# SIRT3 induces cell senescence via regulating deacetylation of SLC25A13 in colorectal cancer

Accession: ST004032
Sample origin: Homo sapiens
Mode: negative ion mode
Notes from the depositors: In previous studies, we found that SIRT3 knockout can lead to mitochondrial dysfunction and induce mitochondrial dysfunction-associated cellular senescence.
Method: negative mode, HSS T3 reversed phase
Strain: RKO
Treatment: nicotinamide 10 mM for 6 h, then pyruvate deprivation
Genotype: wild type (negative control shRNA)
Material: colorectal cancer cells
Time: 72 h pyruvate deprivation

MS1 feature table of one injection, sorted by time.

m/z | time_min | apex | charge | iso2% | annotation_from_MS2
301.064 | 0.88 | 2.1e6 | - | - |
341.902 | 0.88 | 2.0e6 | - | - |
383.918 | 0.88 | 2.0e6 | - | - |
146.044 | 0.90 | 6.7e8 | 1 | 1 |
204.003 | 0.90 | 7.2e7 | 1 | 31 |
128.033 | 0.90 | 6.0e7 | 1 | - |
266.004 | 0.90 | 5.8e7 | 1 | 2 |
102.054 | 0.90 | 5.6e7 | 1 | - |
244.021 | 0.90 | 2.5e7 | 1 | - |
315.080 | 0.90 | 1.6e7 | - | - |
287.985 | 0.90 | 1.5e7 | - | - |
168.026 | 0.90 | 1.2e7 | - | - |
385.962 | 0.90 | 1.1e7 | - | - |
187.036 | 0.90 | 8.2e6 | - | - |
337.062 | 0.90 | 7.2e6 | - | - |
407.944 | 0.90 | 6.1e6 | - | - |
505.920 | 0.90 | 4.6e6 | - | - |
229.010 | 0.90 | 4.4e6 | - | - |
323.962 | 0.90 | 4.0e6 | - | - |
443.920 | 0.90 | 3.7e6 | - | - |
465.902 | 0.90 | 3.4e6 | - | - |
527.902 | 0.90 | 3.1e6 | - | - |
214.032 | 0.90 | 2.8e6 | - | - |
381.920 | 0.90 | 2.7e6 | - | - |
219.977 | 0.90 | 2.5e6 | - | - |
147.041 | 0.90 | 2.4e6 | - | - |
189.050 | 0.90 | 2.2e6 | - | - |
251.988 | 0.90 | 2.2e6 | - | - |
259.969 | 0.90 | 2.0e6 | - | - |
313.043 | 0.90 | 1.8e6 | - | - |
96.968 | 0.91 | 1.5e8 | - | - |
195.049 | 0.91 | 2.9e7 | 1 | - |
135.028 | 0.91 | 2.7e7 | 1 | - |
245.042 | 0.91 | 2.6e7 | 1 | 23 |
171.005 | 0.91 | 1.2e7 | 1 | - |
363.980 | 0.91 | 8.7e6 | - | - |
152.994 | 0.91 | 5.7e6 | - | - |
316.980 | 0.91 | 4.8e6 | - | - |
333.058 | 0.91 | 4.7e6 | 1 | - |
250.859 | 0.91 | 2.7e6 | - | - |
281.977 | 0.91 | 2.5e6 | - | - |
78.957 | 0.92 | 7.1e7 | - | - |
154.926 | 0.92 | 4.5e7 | - | - |
132.944 | 0.92 | 3.4e7 | - | - |
216.927 | 0.92 | 3.0e7 | - | - |
259.021 | 0.92 | 2.8e7 | 1 | 2 |
194.945 | 0.92 | 2.7e7 | - | - |
156.923 | 0.92 | 1.5e7 | - | - |
274.886 | 0.92 | 1.3e7 | - | - |
336.886 | 0.92 | 1.2e7 | - | - |
134.941 | 0.92 | 1.1e7 | - | - |
300.048 | 0.92 | 7.7e6 | 1 | - |
289.032 | 0.92 | 7.6e6 | 1 | - |
198.916 | 0.92 | 5.7e6 | - | - |
276.883 | 0.92 | 4.4e6 | - | - |
378.980 | 0.92 | 4.4e6 | - | - |
434.862 | 0.92 | 4.3e6 | - | - |
259.807 | 0.92 | 2.5e6 | - | - |
257.810 | 0.92 | 2.5e6 | - | - |
247.056 | 0.92 | 2.3e6 | - | - |
498.938 | 0.92 | 2.2e6 | - | - |
136.916 | 0.92 | 2.1e6 | - | - |
170.900 | 0.92 | 2.0e6 | - | - |
318.977 | 0.92 | 1.9e6 | - | - |
232.901 | 0.92 | 1.8e6 | - | - |
476.956 | 0.92 | 1.8e6 | - | - |
256.058 | 0.94 | 1.5e8 | 1 | 33 |
96.968 | 0.94 | 1.3e8 | - | - |
314.904 | 0.94 | 1.2e7 | - | - |
176.934 | 0.94 | 1.1e7 | - | - |
356.118 | 0.94 | 5.3e6 | - | - |
394.844 | 0.94 | 5.0e6 | - | - |
332.844 | 0.94 | 4.8e6 | - | - |
356.998 | 0.94 | 4.6e6 | - | - |
367.134 | 0.94 | 4.5e6 | - | - |
88.986 | 0.94 | 3.9e6 | - | - |
456.844 | 0.94 | 3.8e6 | - | - |
252.904 | 0.94 | 3.6e6 | - | - |
334.841 | 0.94 | 3.3e6 | - | - |
412.881 | 0.94 | 2.9e6 | - | - |
292.922 | 0.94 | 2.4e6 | - | - |
132.866 | 0.95 | 4.3e6 | - | - |
187.018 | 0.95 | 3.5e6 | - | - |
277.103 | 0.95 | 2.8e6 | - | - |
134.863 | 0.95 | 2.1e6 | - | - |
308.097 | 0.97 | 9.0e7 | 1 | 2 | C11H18NO9-
278.087 | 0.97 | 9.9e6 | - | - |
185.021 | 0.97 | 8.9e6 | - | - |
406.074 | 0.97 | 7.3e6 | 1 | - |
344.074 | 0.97 | 7.0e6 | - | - |
366.056 | 0.97 | 6.6e6 | - | - |
250.092 | 0.97 | 5.0e6 | - | - |
318.058 | 0.97 | 4.5e6 | - | - |
428.056 | 0.97 | 4.3e6 | - | - |
158.044 | 0.97 | 4.1e6 | - | - |
166.973 | 0.97 | 3.3e6 | - | - |
377.084 | 0.97 | 3.1e6 | - | - |
368.053 | 0.97 | 2.2e6 | - | - |
347.996 | 0.97 | 2.0e6 | - | - |
606.072 | 0.98 | 4.4e8 | 1 | 5 |
323.027 | 0.98 | 9.2e7 | - | - |
105.017 | 0.98 | 2.2e7 | - | - |
346.054 | 0.98 | 1.8e7 | - | - |
176.055 | 0.98 | 1.5e7 | 1 | - |
322.043 | 0.98 | 1.4e7 | - | - |
88.039 | 0.98 | 1.2e7 | - | - |
759.123 | 0.98 | 1.0e7 | - | - |
166.037 | 0.98 | 8.8e6 | - | - |
304.114 | 0.98 | 8.6e6 | - | - |
211.000 | 0.98 | 8.4e6 | - | - |
247.092 | 0.98 | 5.9e6 | - | - |
115.002 | 0.98 | 5.8e6 | 1 | - |
203.066 | 0.98 | 5.3e6 | - | - |
425.079 | 0.98 | 4.7e6 | - | - |
160.060 | 0.98 | 4.3e6 | - | - |
579.025 | 0.98 | 4.0e6 | 1 | - |
565.045 | 0.98 | 3.2e6 | - | - |
261.072 | 0.98 | 3.1e6 | - | - |
168.034 | 0.98 | 2.7e6 | - | - |
429.057 | 0.98 | 2.4e6 | - | - |
343.090 | 0.98 | 2.1e6 | - | - |
149.044 | 0.98 | 1.9e6 | - | - |
628.053 | 1.00 | 3.1e7 | 1 | 4 |
726.030 | 1.00 | 1.3e7 | 1 | - |
243.061 | 1.00 | 6.2e6 | - | - |
686.012 | 1.00 | 5.0e6 | 1 | 34 |
426.021 | 1.00 | 2.8e6 | - | - |
89.023 | 1.01 | 8.8e6 | - | - |
748.012 | 1.01 | 5.4e6 | 1 | - |
133.012 | 1.02 | 1.3e8 | 1 | 1 |
252.972 | 1.02 | 9.5e6 | 1 | - | C4H7NaO9P-
199.036 | 1.02 | 4.5e6 | - | - |
230.990 | 1.02 | 2.0e6 | - | - |
92.926 | 1.04 | 3.1e7 | - | - |
94.923 | 1.04 | 2.1e7 | - | - |
190.971 | 1.04 | 6.7e6 | 1 | 34 |
274.886 | 1.04 | 5.8e6 | - | - |
289.017 | 1.04 | 3.7e6 | 1 | - |
372.930 | 1.04 | 2.6e6 | - | - |
274.954 | 1.04 | 2.5e6 | - | - |
212.953 | 1.04 | 2.3e6 | - | - |
96.968 | 1.05 | 7.7e7 | - | - |
115.002 | 1.05 | 8.4e6 | - | - |
197.806 | 1.07 | 8.9e7 | - | - |
195.809 | 1.07 | 6.9e7 | 1 | 1 |
199.803 | 1.07 | 4.6e7 | - | - |
162.837 | 1.07 | 1.6e7 | - | - |
160.840 | 1.07 | 1.6e7 | - | - |
164.834 | 1.07 | 5.2e6 | - | - |
275.016 | 1.07 | 2.4e6 | - | - |
184.984 | 1.11 | 1.9e7 | 1 | 2 |
206.966 | 1.11 | 2.7e6 | - | - |
304.943 | 1.11 | 2.2e6 | - | - |
160.840 | 1.13 | 1.7e7 | 1 | - |
201.800 | 1.13 | 9.8e6 | - | - |
193.814 | 1.13 | 4.4e6 | - | - |
198.807 | 1.14 | 2.0e6 | - | - |
88.986 | 1.23 | 1.9e6 | - | - |
92.926 | 1.25 | 6.9e6 | - | - |
96.968 | 1.33 | 1.9e7 | - | - |
338.987 | 1.34 | 6.2e6 | - | - |
289.017 | 1.34 | 4.6e6 | 1 | - |
115.002 | 1.34 | 3.3e6 | 1 | - |
207.835 | 1.34 | 3.0e6 | - | - |
205.838 | 1.34 | 2.9e6 | - | - |
133.012 | 1.36 | 5.5e7 | - | - |
92.926 | 1.38 | 2.8e6 | - | - |
322.043 | 1.39 | 5.2e6 | - | - |
96.958 | 1.39 | 2.9e6 | - | - |
78.957 | 1.42 | 5.9e6 | - | - |
211.000 | 1.42 | 2.9e6 | 1 | - |
162.837 | 1.44 | 1.2e7 | - | - |
247.092 | 1.44 | 2.4e6 | 1 | - |
90.026 | 1.44 | 2.2e6 | - | - |
112.984 | 1.46 | 5.5e7 | 1 | - |
146.044 | 1.47 | 9.4e6 | - | - |
89.023 | 1.49 | 1.7e8 | - | - |
146.981 | 1.49 | 4.2e6 | 1 | - |
213.888 | 1.50 | 3.1e6 | 1 | 68 |
208.982 | 1.50 | 1.9e6 | - | - |
150.040 | 1.53 | 6.3e6 | - | - |
146.981 | 1.53 | 4.0e6 | - | - |
160.840 | 1.55 | 1.1e7 | - | - |
78.957 | 1.55 | 4.5e6 | - | - |
128.033 | 1.58 | 4.9e6 | - | - |
178.919 | 1.58 | 4.2e6 | - | - |
157.010 | 1.58 | 4.2e6 | - | - |
117.017 | 1.58 | 1.9e6 | - | - |
187.000 | 1.59 | 2.5e6 | - | - |
89.020 | 1.59 | 2.2e6 | - | - |
101.023 | 1.59 | 1.8e6 | - | - |
201.036 | 1.61 | 1.4e7 | - | - |
111.018 | 1.63 | 1.5e7 | - | - |
188.947 | 1.63 | 2.9e6 | - | - |
134.045 | 1.64 | 2.4e6 | - | - | C4H8NO4-
89.022 | 1.66 | 5.0e8 | 1 | 1 |
231.966 | 1.66 | 8.7e6 | 1 | - |
199.036 | 1.66 | 6.4e6 | 1 | - |
87.007 | 1.66 | 6.2e6 | - | - |
96.958 | 1.66 | 4.8e6 | - | - |
150.040 | 1.67 | 2.9e7 | 1 | - |
240.072 | 1.67 | 6.1e6 | 1 | - |
232.974 | 1.67 | 5.1e6 | 1 | 15 |
186.017 | 1.67 | 2.8e6 | 1 | 35 |
187.040 | 1.67 | 1.8e6 | - | - |
88.986 | 1.69 | 1.7e7 | - | - |
88.995 | 1.69 | 2.2e6 | - | - |
96.968 | 1.70 | 6.8e6 | - | - |
90.026 | 1.78 | 4.7e6 | - | - |
111.018 | 1.80 | 2.9e7 | 1 | - |
148.042 | 1.80 | 3.1e6 | 1 | - |
391.014 | 1.81 | 2.0e6 | 1 | - |
323.027 | 1.85 | 7.7e7 | 1 | - |
96.968 | 1.85 | 5.6e6 | - | - |
96.958 | 1.91 | 4.5e6 | - | - |
243.061 | 1.93 | 1.3e7 | 1 | - | Pseudouridine, C9H12N2O6 [M-H]-
187.859 | 1.96 | 2.7e6 | 1 | - |
426.021 | 1.99 | 2.2e6 | - | - |
147.028 | 2.04 | 2.6e6 | 1 | - |
101.023 | 2.04 | 1.9e6 | - | - |
306.075 | 2.06 | 2.8e7 | 1 | 4 |
328.057 | 2.06 | 2.2e6 | 1 | 6 |
88.986 | 2.24 | 1.3e7 | - | - |
346.054 | 2.31 | 4.3e7 | 1 | 2 |
115.002 | 2.33 | 2.2e6 | - | - |
135.029 | 2.34 | 9.1e7 | - | - |
96.958 | 2.36 | 2.8e6 | - | - |
191.018 | 2.38 | 9.9e6 | 1 | 1 |
136.033 | 2.39 | 5.6e6 | - | - |
96.968 | 2.41 | 3.4e6 | - | - |
135.029 | 2.48 | 1.3e8 | 1 | - |
101.023 | 2.51 | 2.0e6 | - | - |
92.024 | 2.54 | 3.7e6 | - | - |
117.017 | 2.54 | 1.9e6 | - | - |
196.021 | 2.56 | 2.0e6 | 1 | - |
135.029 | 2.57 | 1.6e8 | 1 | - |
129.037 | 2.57 | 4.6e6 | 1 | - |
136.026 | 2.57 | 2.5e6 | 1 | - |
128.033 | 2.59 | 8.1e7 | 1 | 1 |
89.023 | 2.59 | 2.9e7 | - | - |
264.073 | 2.59 | 9.6e6 | 1 | - |
171.006 | 2.59 | 2.2e6 | - | - |
279.059 | 2.59 | 1.8e6 | 1 | - |
136.033 | 2.62 | 8.6e6 | 1 | - |
628.053 | 2.64 | 5.5e6 | - | - |
160.060 | 2.64 | 2.2e6 | 1 | - |
234.955 | 2.64 | 1.8e6 | - | - |
115.002 | 2.66 | 8.3e6 | 1 | - |
116.927 | 2.67 | 2.0e6 | - | - |
288.119 | 2.69 | 3.9e6 | 1 | - |
92.024 | 2.69 | 2.9e6 | - | - |
96.968 | 2.72 | 2.8e6 | - | - |
112.984 | 2.72 | 2.3e6 | - | - |
115.002 | 2.76 | 2.9e6 | - | - |
705.996 | 2.77 | 2.0e6 | - | - |
362.049 | 2.79 | 3.2e7 | 1 | 2 |
88.986 | 2.87 | 1.7e7 | - | - |
347.038 | 2.91 | 2.2e6 | 1 | - |
101.022 | 2.94 | 1.9e6 | - | - |
88.986 | 2.97 | 1.7e7 | - | - |
633.031 | 2.97 | 2.9e6 | 2 | - |
96.968 | 2.97 | 2.1e6 | - | - |
606.072 | 3.01 | 1.3e8 | 1 | 5 |
117.017 | 3.01 | 5.0e7 | 1 | - |
658.983 | 3.01 | 3.8e6 | - | - |
216.943 | 3.01 | 1.8e6 | - | - |
89.023 | 3.04 | 2.7e7 | - | - |
116.927 | 3.07 | 1.9e6 | - | - |
130.049 | 3.12 | 2.2e6 | - | - |
188.055 | 3.14 | 1.9e6 | 1 | - |
88.986 | 3.19 | 1.9e7 | - | - |
96.968 | 3.24 | 2.4e6 | - | - |
116.927 | 3.24 | 1.8e6 | - | - |
276.016 | 3.26 | 4.1e6 | 1 | 17 |
130.085 | 3.26 | 2.0e6 | 1 | - |
101.023 | 3.26 | 1.9e6 | - | - |
323.027 | 3.29 | 3.5e6 | - | - |
130.049 | 3.32 | 3.8e6 | - | - |
96.968 | 3.37 | 2.1e6 | - | - |
89.023 | 3.39 | 2.5e7 | 1 | - |
88.986 | 3.39 | 1.9e7 | - | - |
306.057 | 3.44 | 1.1e7 | 1 | 2 |
180.065 | 3.44 | 7.2e6 | 1 | - |
130.049 | 3.44 | 5.1e6 | - | - |
116.927 | 3.44 | 2.0e6 | - | - |
89.023 | 3.52 | 3.0e7 | - | - |
112.984 | 3.57 | 2.5e6 | 1 | - |
116.927 | 3.59 | 2.1e6 | - | - |
88.986 | 3.62 | 1.8e7 | - | - |
88.986 | 3.72 | 1.7e7 | - | - |
89.023 | 3.84 | 2.1e7 | - | - |
111.018 | 3.84 | 2.4e6 | 1 | - |
611.142 | 3.89 | 7.4e6 | 1 | 9 |
111.018 | 3.94 | 2.6e6 | - | - |
116.927 | 3.94 | 2.3e6 | - | - |
387.983 | 4.01 | 2.4e6 | 1 | - |
101.023 | 4.01 | 2.0e6 | - | - |
96.968 | 4.01 | 1.9e6 | - | - |
243.061 | 4.02 | 4.5e7 | 1 | 1 |
289.067 | 4.02 | 2.7e7 | 1 | 2 |
306.057 | 4.02 | 1.1e7 | 1 | 2 |
279.038 | 4.04 | 6.0e6 | 1 | 34 |
116.927 | 4.04 | 2.3e6 | - | - |
342.986 | 4.06 | 2.1e6 | 1 | 24 |
89.023 | 4.09 | 2.8e7 | - | - |
88.986 | 4.12 | 2.0e7 | - | - |
112.984 | 4.21 | 2.5e6 | - | - |
89.023 | 4.24 | 2.2e7 | - | - |
190.927 | 4.28 | 4.4e6 | - | - |
88.986 | 4.29 | 1.8e7 | - | - |
89.023 | 4.46 | 2.1e7 | - | - |
88.986 | 4.46 | 1.8e7 | - | - |
116.927 | 4.48 | 2.2e6 | - | - |
197.806 | 4.49 | 2.4e6 | - | - |
101.023 | 4.51 | 1.9e6 | - | - |
116.927 | 4.56 | 2.1e6 | - | - |
89.023 | 4.70 | 1.9e7 | - | - |
195.809 | 4.71 | 2.0e6 | - | - |
101.023 | 4.71 | 1.9e6 | - | - |
89.023 | 4.91 | 2.0e7 | - | - |
89.023 | 5.00 | 1.6e7 | - | - |
88.986 | 5.03 | 1.8e7 | - | - |
116.927 | 5.10 | 2.4e6 | - | - |
662.099 | 5.29 | 2.4e6 | 1 | 8 |
89.023 | 5.37 | 2.1e7 | - | - |
116.927 | 5.37 | 2.3e6 | - | - |
88.986 | 5.39 | 1.5e7 | - | - |
101.023 | 5.39 | 1.8e6 | - | - |
88.986 | 5.47 | 2.3e7 | - | - |
306.075 | 5.54 | 2.3e6 | 1 | - |
338.065 | 5.54 | 2.1e6 | 1 | 5 | C10H16N3O8S-
101.023 | 5.54 | 1.9e6 | - | - |
611.142 | 5.57 | 7.4e7 | 1 | 10 |
665.060 | 5.57 | 3.1e6 | 1 | 45 |
633.124 | 5.57 | 2.8e6 | 1 | 11 |
664.053 | 5.57 | 2.8e6 | - | - |
89.023 | 5.66 | 1.9e7 | - | - |
116.927 | 5.76 | 2.4e6 | - | - |
101.023 | 5.79 | 1.9e6 | - | - |
231.930 | 5.91 | 3.7e6 | - | - |
89.023 | 6.03 | 1.5e7 | - | - |
89.023 | 6.16 | 1.4e7 | - | - |
134.045 | 6.18 | 1.9e6 | - | - |
101.023 | 6.18 | 1.9e6 | - | - |
88.986 | 6.25 | 2.2e7 | - | - |
282.083 | 6.25 | 2.6e6 | 1 | - |
101.023 | 6.45 | 2.1e6 | - | - |
88.986 | 6.46 | 2.4e7 | - | - |
116.927 | 6.52 | 2.5e6 | - | - |
89.023 | 6.55 | 1.3e7 | - | - |
89.023 | 6.65 | 1.8e7 | - | - |
101.023 | 6.65 | 2.0e6 | - | - |
88.986 | 6.68 | 2.1e7 | - | - |
134.045 | 6.77 | 1.9e6 | - | - |
88.986 | 6.90 | 2.4e7 | - | - |
89.023 | 6.95 | 1.4e7 | - | - |
101.023 | 7.05 | 2.1e6 | - | - |
89.023 | 7.09 | 1.4e7 | - | - |
116.927 | 7.15 | 2.5e6 | - | - |
101.023 | 7.20 | 2.3e6 | - | - |
134.045 | 7.20 | 2.2e6 | - | - |
88.986 | 7.27 | 2.2e7 | - | - |
116.927 | 7.31 | 2.6e6 | - | - |
112.984 | 7.32 | 4.1e6 | - | - |
101.023 | 7.39 | 2.0e6 | - | - |
116.927 | 7.52 | 2.5e6 | - | - |
101.023 | 7.57 | 2.1e6 | - | - |
96.968 | 7.61 | 2.2e6 | - | - |
197.806 | 7.72 | 2.1e6 | 1 | 46 |
134.045 | 7.78 | 2.1e6 | - | - |
88.986 | 7.79 | 2.8e7 | - | - |
207.930 | 7.86 | 5.3e6 | 1 | 2 |
88.986 | 7.89 | 2.9e7 | 1 | 1 |
235.925 | 7.94 | 8.4e6 | - | - |
579.025 | 7.96 | 1.6e7 | 1 | - | Uridine 5'-diphosphoglucuronic acid, C15H22N2O18P2 [M-H]-
267.072 | 7.99 | 3.5e8 | 1 | 1 |
282.083 | 7.99 | 1.0e8 | 1 | - |
535.152 | 7.99 | 5.2e7 | 1 | 5 | C20H23N8O10-
550.163 | 7.99 | 4.0e7 | 1 | 4 |
818.243 | 7.99 | 1.2e7 | - | - |
251.077 | 7.99 | 1.1e7 | 1 | - |
135.029 | 7.99 | 9.1e6 | 1 | - |
346.054 | 7.99 | 7.7e6 | 1 | - | C10H13N5O7P-
596.168 | 7.99 | 7.6e6 | 1 | - |
611.179 | 7.99 | 7.5e6 | 1 | - | C21H27N10O12-
128.033 | 7.99 | 7.5e6 | 1 | - |
283.067 | 7.99 | 7.1e6 | 1 | - |
565.173 | 7.99 | 6.6e6 | - | - | C20H25N10O10-
328.089 | 7.99 | 6.2e6 | 1 | - | C11H14N5O7-
330.068 | 7.99 | 5.7e6 | - | - |
357.067 | 7.99 | 5.3e6 | - | - |
266.088 | 7.99 | 5.0e6 | 1 | - |
268.069 | 7.99 | 3.9e6 | - | - |
372.078 | 7.99 | 3.8e6 | - | - |
303.049 | 7.99 | 3.6e6 | 1 | 33 |
306.075 | 7.99 | 3.1e6 | - | - |
462.065 | 7.99 | 2.7e6 | 1 | - |
150.040 | 7.99 | 2.3e6 | - | - |
534.168 | 7.99 | 2.2e6 | - | - |
345.078 | 7.99 | 2.2e6 | - | - |
